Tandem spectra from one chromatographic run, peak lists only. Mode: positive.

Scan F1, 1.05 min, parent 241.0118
(217.9728, 5) (217.1863, 8) (203.9953, 5) (188.9571, 7) (182.9782, 11) (180.9829, 36) (176.9713, 6) (168.0578, 7) (166.9890, 5) (165.9878, 6) (164.9706, 8) (163.9722, 5) (162.9995, 8) (162.9729, 100) (162.0128, 6) (149.1280, 5) (146.9637, 5) (146.0052, 7) (134.9826, 5) (88.9786, 6)

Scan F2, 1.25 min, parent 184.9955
(176.9685, 11) (167.9553, 8) (157.0367, 8) (154.9930, 19) (153.9898, 9) (150.9542, 9) (149.9459, 28) (146.9859, 10) (144.9869, 100) (141.9605, 7) (134.9197, 12) (132.9938, 7) (130.9651, 8) (124.9881, 10) (123.9909, 36) (118.9089, 7) (116.9814, 8) (116.0065, 8) (115.9848, 8) (114.9849, 18) (106.9723, 7) (105.9788, 14)

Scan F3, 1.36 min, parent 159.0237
(151.0020, 7) (147.0038, 18) (146.0067, 34) (145.9568, 7) (140.9925, 6) (138.9938, 9) (137.9977, 9) (137.0350, 6) (136.9996, 39) (129.9935, 6) (125.0116, 9) (119.9984, 6) (117.0033, 21) (116.0050, 100) (109.0172, 6) (108.9927, 6) (107.9971, 10) (106.9993, 81) (99.9902, 10) (98.9906, 10) (97.9938, 42) (97.9691, 6)

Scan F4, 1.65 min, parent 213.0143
(206.9787, 6) (198.9486, 5) (186.9794, 5) (176.0075, 11) (167.1499, 5) (161.0949, 8) (158.0161, 8) (150.9633, 6) (149.9212, 5) (147.0055, 7) (146.0055, 100) (137.0004, 54) (136.0612, 7) (134.9778, 7) (116.0049, 22) (106.9982, 20) (102.9548, 7) (101.0038, 6) (97.9933, 9) (90.9793, 5)

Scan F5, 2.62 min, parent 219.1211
(217.1054, 100) (211.0690, 49) (198.9651, 43) (196.9563, 49) (192.0905, 43) (178.9441, 85) (163.1155, 45) (161.0694, 62) (159.0054, 86) (156.9871, 53) (140.9948, 77) (139.9975, 50) (139.0011, 46) (134.9804, 44) (134.9561, 64) (128.9861, 48) (121.0624, 51) (118.9395, 47) (117.9996, 55) (116.9730, 48) (112.0400, 54) (110.9748, 47)

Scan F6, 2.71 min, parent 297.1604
(289.1299, 5) (282.0821, 5) (261.1033, 5) (244.1454, 5) (238.1328, 6) (237.1122, 23) (235.2462, 5) (220.1042, 13) (219.0986, 100) (215.1386, 5) (206.1609, 5) (201.1295, 5) (196.0601, 5) (184.2280, 5) (166.0443, 5) (163.0809, 5) (137.1006, 5) (134.9864, 5) (124.0450, 5) (101.0038, 8) (100.1000, 4) (100.0084, 4)

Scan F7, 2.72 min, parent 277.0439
(275.0183, 100) (271.0836, 2) (264.1012, 3) (261.9931, 23) (261.1839, 3) (260.9972, 3) (259.9950, 18) (250.1071, 3) (235.0694, 3) (221.0093, 3) (211.0818, 2) (205.0483, 3) (198.1186, 9) (197.1168, 46) (195.0916, 9) (181.0760, 3) (179.1072, 3) (167.1049, 3) (163.1105, 3) (162.0999, 3) (161.0966, 6) (151.1125, 3)

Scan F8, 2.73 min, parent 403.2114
(401.1540, 10) (387.1720, 10) (375.1809, 10) (297.1972, 10) (286.0528, 10) (264.0956, 10) (255.0909, 8) (229.1282, 8) (223.0698, 9) (219.0908, 9) (213.0833, 9) (210.1236, 14) (209.1135, 100) (191.1042, 13) (175.0708, 9) (157.0123, 9) (153.0904, 8) (135.1229, 8) (125.0577, 9) (119.0461, 9) (112.1224, 9) (111.0819, 9)

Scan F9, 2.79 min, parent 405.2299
(403.1746, 25) (387.1783, 41) (375.1789, 20) (373.1624, 41) (371.1824, 17) (361.1653, 18) (318.1588, 25) (317.1298, 25) (294.1035, 19) (235.0757, 23) (231.0773, 17) (219.0962, 18) (215.1060, 25) (211.0959, 21) (209.1135, 100) (206.0502, 21) (197.1179, 22) (193.0824, 35) (161.0566, 21) (148.0484, 17) (134.0699, 17) (109.1034, 22)

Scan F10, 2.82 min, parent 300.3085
(282.0717, 22) (259.0892, 24) (256.0305, 36) (255.0283, 34) (235.1648, 24) (232.0433, 21) (231.0593, 21) (229.0856, 24) (225.1059, 21) (221.1107, 27) (221.0763, 23) (220.1041, 100) (219.0993, 66) (215.1354, 18) (195.1121, 18) (167.0712, 25) (162.9708, 18) (140.1413, 36) (133.0994, 22) (122.0232, 19) (109.1046, 19) (97.0302, 18)

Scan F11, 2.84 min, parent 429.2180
(415.1843, 45) (401.1635, 47) (383.1195, 61) (382.1692, 44) (371.1587, 56) (362.0665, 49) (334.1226, 46) (306.0672, 49) (295.1252, 45) (291.0954, 45) (275.1046, 44) (222.0231, 50) (212.0793, 44) (208.1109, 43) (207.1075, 43) (200.1177, 45) (189.1349, 50) (155.0668, 69) (153.0853, 44) (151.0806, 50) (111.0460, 44) (109.1013, 100)

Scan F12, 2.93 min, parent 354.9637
(353.2291, 8) (352.9900, 3) (352.9279, 100) (352.2175, 2) (341.9019, 10) (340.9050, 5) (339.9015, 26) (337.9033, 17) (276.0091, 4) (275.0001, 7) (274.0097, 4) (273.0007, 5) (195.0901, 3)

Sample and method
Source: Cyanobacteria
Mass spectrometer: maXis
Preparation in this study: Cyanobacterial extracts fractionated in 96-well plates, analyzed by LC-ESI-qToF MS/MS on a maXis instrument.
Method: LC-ESI-qToF MS/MS, maXis
Data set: Cyanobacteria
